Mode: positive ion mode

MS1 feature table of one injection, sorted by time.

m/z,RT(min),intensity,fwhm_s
859.589,17.49,4.7e1,3
816.514,17.49,3.9e1,3
806.574,17.49,3.9e1,4
633.391,17.50,7.2e1,4
691.429,17.50,5.6e1,4
757.514,17.50,5.5e1,4
775.526,17.50,5.1e1,3
713.459,17.50,4.6e1,5
747.410,17.50,3.7e1,6
714.457,17.50,3.5e1,4
692.418,17.50,3.0e1,5
229.137,17.50,2.8e1,8
732.445,17.50,2.5e1,6
838.557,17.50,6.0e1,2
673.429,17.50,6.0e1,4
651.402,17.50,4.2e1,5
800.509,17.50,3.8e1,4
707.379,17.50,3.4e1,3
836.574,17.50,2.9e1,5
333.236,17.50,2.7e1,4
854.577,17.50,2.7e1,4
440.350,17.50,2.5e1,14
748.436,17.51,1.0e2,5
505.351,17.51,3.2e1,4
702.435,17.52,4.1e1,6
142.096,17.52,3.3e1,8
975.530,17.54,2.8e1,5
871.557,17.54,2.5e1,6
234.962,17.56,4.7e1,6
391.282,17.56,4.1e1,14
188.958,17.56,4.2e1,15
236.963,17.56,3.6e1,8
959.551,17.56,3.1e1,3
229.140,17.56,2.3e1,6
888.524,17.57,3.3e1,6
171.147,17.57,2.8e1,3
149.021,17.58,3.2e1,6
342.259,17.59,7.9e1,8
929.574,17.59,2.8e1,7
146.981,17.60,6.6e1,5
